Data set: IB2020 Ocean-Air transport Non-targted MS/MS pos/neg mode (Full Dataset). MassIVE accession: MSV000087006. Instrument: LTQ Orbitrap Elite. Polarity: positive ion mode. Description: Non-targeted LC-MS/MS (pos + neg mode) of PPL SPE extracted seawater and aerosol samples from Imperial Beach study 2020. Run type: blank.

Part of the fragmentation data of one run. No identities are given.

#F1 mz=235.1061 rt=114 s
m/z | RA
--- | ---
111.053 | 14
151.039 | 46
235.106 | 100

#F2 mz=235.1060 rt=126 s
m/z | RA
--- | ---
111.053 | 17
151.038 | 45
235.105 | 100

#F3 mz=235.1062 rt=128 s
m/z | RA
--- | ---
111.053 | 16
151.039 | 45
235.106 | 100

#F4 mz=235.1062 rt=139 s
m/z | RA
--- | ---
111.053 | 18
151.039 | 49
235.106 | 100

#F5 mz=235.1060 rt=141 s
m/z | RA
--- | ---
111.053 | 19
151.039 | 47
235.105 | 100

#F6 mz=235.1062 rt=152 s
m/z | RA
--- | ---
111.053 | 16
151.039 | 45
235.106 | 100

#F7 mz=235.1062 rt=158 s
m/z | RA
--- | ---
111.053 | 16
151.039 | 44
235.106 | 100

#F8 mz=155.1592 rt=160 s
m/z | RA
--- | ---
91.054 | 16
92.060 | 28
113.963 | 5
121.098 | 77
131.974 | 8
155.159 | 100

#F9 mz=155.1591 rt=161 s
m/z | RA
--- | ---
91.054 | 16
92.060 | 29
121.098 | 75
131.974 | 3
155.159 | 100

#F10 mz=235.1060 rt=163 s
m/z | RA
--- | ---
111.053 | 17
151.039 | 48
235.106 | 100

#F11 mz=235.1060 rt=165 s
m/z | RA
--- | ---
111.053 | 15
151.039 | 45
235.106 | 100

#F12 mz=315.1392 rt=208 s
m/z | RA
--- | ---
127.130 | 5
149.112 | 6
154.108 | 5
170.085 | 10
171.120 | 32
193.102 | 100
315.139 | 76

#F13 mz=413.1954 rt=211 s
m/z | RA
--- | ---
226.074 | 7
244.085 | 100
262.095 | 58
267.101 | 5
413.195 | 43

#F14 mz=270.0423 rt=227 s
m/z | RA
--- | ---
83.942 | 6
90.935 | 6
92.880 | 5
101.014 | 5
113.859 | 5
158.102 | 5
236.896 | 7
247.026 | 100
264.892 | 11
265.036 | 16
270.044 | 7

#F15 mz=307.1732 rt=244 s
m/z | RA
--- | ---
185.136 | 100
186.140 | 8
307.173 | 82

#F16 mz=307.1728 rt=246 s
m/z | RA
--- | ---
185.136 | 100
186.140 | 8
307.173 | 77

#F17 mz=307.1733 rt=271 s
m/z | RA
--- | ---
185.136 | 100
307.173 | 88

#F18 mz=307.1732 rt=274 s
m/z | RA
--- | ---
185.136 | 100
307.173 | 93

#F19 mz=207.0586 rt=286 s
m/z | RA
--- | ---
60.927 | 3
69.946 | 3
71.061 | 3
80.934 | 3
89.060 | 4
89.098 | 3
95.124 | 3
101.096 | 3
182.837 | 4
207.058 | 100

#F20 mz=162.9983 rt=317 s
m/z | RA
--- | ---
116.966 | 16
139.982 | 100

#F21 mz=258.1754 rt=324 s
m/z | RA
--- | ---
152.058 | 8
167.085 | 32
168.089 | 76
169.092 | 100

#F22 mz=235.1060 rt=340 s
m/z | RA
--- | ---
111.053 | 17
151.039 | 49
235.106 | 100

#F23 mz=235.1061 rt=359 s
m/z | RA
--- | ---
111.053 | 17
151.039 | 50
235.106 | 100

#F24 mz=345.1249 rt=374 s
m/z | RA
--- | ---
81.018 | 14
94.026 | 6
113.008 | 8
124.037 | 7
165.112 | 4
180.099 | 100
204.012 | 7
229.074 | 39
345.126 | 24

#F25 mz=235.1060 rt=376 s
m/z | RA
--- | ---
111.053 | 17
151.039 | 50
235.106 | 100

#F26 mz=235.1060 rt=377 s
m/z | RA
--- | ---
111.053 | 17
151.039 | 44
235.106 | 100

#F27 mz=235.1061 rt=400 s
m/z | RA
--- | ---
111.053 | 17
151.039 | 45
235.106 | 100

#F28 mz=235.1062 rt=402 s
m/z | RA
--- | ---
111.053 | 15
151.039 | 47
235.106 | 100

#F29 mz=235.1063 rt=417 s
m/z | RA
--- | ---
111.053 | 18
151.039 | 45
235.106 | 100

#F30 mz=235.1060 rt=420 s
m/z | RA
--- | ---
111.053 | 17
151.039 | 51
235.106 | 100

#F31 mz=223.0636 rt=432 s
m/z | RA
--- | ---
60.914 | 10
65.940 | 11
69.019 | 11
71.893 | 13
80.037 | 10
180.852 | 11
198.041 | 13
223.062 | 100

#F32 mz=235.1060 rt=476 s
m/z | RA
--- | ---
111.053 | 19
151.038 | 49
235.105 | 100

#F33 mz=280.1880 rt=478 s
m/z | RA
--- | ---
56.044 | 84
75.094 | 86
99.948 | 100
136.133 | 84
159.054 | 89
164.832 | 97
217.104 | 91
236.273 | 94
268.735 | 91

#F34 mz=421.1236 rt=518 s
m/z | RA
--- | ---
355.065 | 9
375.091 | 21
380.092 | 6
393.102 | 100
398.107 | 55
416.118 | 47
421.127 | 5

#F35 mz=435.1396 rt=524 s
m/z | RA
--- | ---
302.997 | 5
369.080 | 4
389.106 | 17
394.110 | 11
407.117 | 65
412.123 | 98
430.133 | 100
435.138 | 8

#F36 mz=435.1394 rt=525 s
m/z | RA
--- | ---
369.080 | 6
389.107 | 18
394.110 | 13
407.117 | 69
412.123 | 100
430.133 | 89
435.139 | 10

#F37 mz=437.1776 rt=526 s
m/z | RA
--- | ---
210.186 | 9
232.076 | 5
233.084 | 14
334.169 | 21
367.919 | 4
391.108 | 7
396.114 | 5
409.118 | 11
414.124 | 38
432.133 | 100

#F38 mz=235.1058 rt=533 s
m/z | RA
--- | ---
111.053 | 23
151.039 | 57
152.042 | 3
235.106 | 100

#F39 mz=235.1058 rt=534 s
m/z | RA
--- | ---
111.053 | 18
151.039 | 47
235.106 | 100

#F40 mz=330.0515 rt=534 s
m/z | RA
--- | ---
307.035 | 58
325.046 | 100
330.051 | 12

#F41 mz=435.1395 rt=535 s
m/z | RA
--- | ---
369.081 | 10
389.106 | 15
394.111 | 11
407.117 | 61
412.123 | 100
430.133 | 78
435.138 | 11

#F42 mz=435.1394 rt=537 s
m/z | RA
--- | ---
369.081 | 5
389.107 | 17
394.111 | 11
407.118 | 70
412.123 | 100
430.134 | 80
435.139 | 11

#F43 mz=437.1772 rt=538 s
m/z | RA
--- | ---
191.036 | 5
207.030 | 4
219.067 | 4
232.075 | 11
233.083 | 27
246.090 | 10
247.098 | 6
274.122 | 5
334.166 | 30
352.176 | 5
396.110 | 5
409.117 | 21
414.122 | 38
432.133 | 100

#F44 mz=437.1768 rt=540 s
m/z | RA
--- | ---
205.051 | 5
218.060 | 23
219.067 | 43
231.067 | 8
232.075 | 44
233.083 | 18
246.091 | 6
273.115 | 6
274.122 | 10
299.024 | 9
311.023 | 8
313.040 | 7
334.167 | 7
353.070 | 8
391.107 | 7
396.110 | 7
409.118 | 52
414.123 | 38
427.129 | 6
432.134 | 100

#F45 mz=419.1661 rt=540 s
m/z | RA
--- | ---
337.114 | 6
373.134 | 7
391.145 | 100
409.156 | 67
414.160 | 9

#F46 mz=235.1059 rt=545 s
m/z | RA
--- | ---
111.053 | 16
151.039 | 46
235.106 | 100

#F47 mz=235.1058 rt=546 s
m/z | RA
--- | ---
111.053 | 15
151.039 | 44
235.106 | 100

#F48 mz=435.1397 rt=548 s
m/z | RA
--- | ---
369.081 | 14
389.107 | 21
407.118 | 100
412.123 | 23
430.135 | 18

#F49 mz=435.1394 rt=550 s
m/z | RA
--- | ---
369.080 | 14
389.106 | 23
394.114 | 5
407.117 | 100
412.123 | 23
430.134 | 24

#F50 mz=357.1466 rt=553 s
m/z | RA
--- | ---
296.295 | 2
311.220 | 2
357.146 | 100

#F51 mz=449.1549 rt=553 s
m/z | RA
--- | ---
299.005 | 8
317.016 | 5
327.035 | 7
335.124 | 9
369.081 | 5
383.097 | 25
403.123 | 20
408.131 | 10
421.133 | 89
426.139 | 99
444.149 | 100
449.153 | 11

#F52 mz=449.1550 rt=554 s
m/z | RA
--- | ---
365.087 | 5
383.096 | 10
401.105 | 4
403.122 | 20
408.126 | 9
421.133 | 100
426.139 | 71
444.149 | 78
449.154 | 8

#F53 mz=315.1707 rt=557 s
m/z | RA
--- | ---
114.961 | 5
153.102 | 4
154.108 | 49
155.112 | 4
170.086 | 90
171.089 | 7
186.165 | 4
315.171 | 100

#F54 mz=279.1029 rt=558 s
m/z | RA
--- | ---
167.085 | 9
179.085 | 4
195.080 | 23
223.075 | 100
233.059 | 15
251.070 | 37

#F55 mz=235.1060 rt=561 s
m/z | RA
--- | ---
111.053 | 16
151.039 | 44
235.106 | 100

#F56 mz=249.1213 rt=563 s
m/z | RA
--- | ---
111.053 | 37
137.059 | 5
165.055 | 27
193.122 | 80
249.122 | 100

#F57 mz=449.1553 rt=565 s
m/z | RA
--- | ---
383.096 | 10
403.122 | 21
408.126 | 12
421.133 | 95
426.138 | 100
444.149 | 91
449.154 | 12

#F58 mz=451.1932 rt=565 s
m/z | RA
--- | ---
203.036 | 4
205.052 | 9
246.091 | 10
247.098 | 26
260.106 | 12
261.114 | 8
288.138 | 6
348.182 | 30
366.193 | 6
410.127 | 6
423.133 | 18
428.139 | 31
446.149 | 100

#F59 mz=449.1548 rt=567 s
m/z | RA
--- | ---
383.096 | 10
403.122 | 20
408.126 | 10
421.133 | 100
426.138 | 74
444.149 | 73
449.152 | 8

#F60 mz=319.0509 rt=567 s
m/z | RA
--- | ---
58.997 | 1
67.917 | 1
72.956 | 1
80.004 | 1
81.011 | 1
104.016 | 1
140.171 | 2
201.012 | 1
319.051 | 100
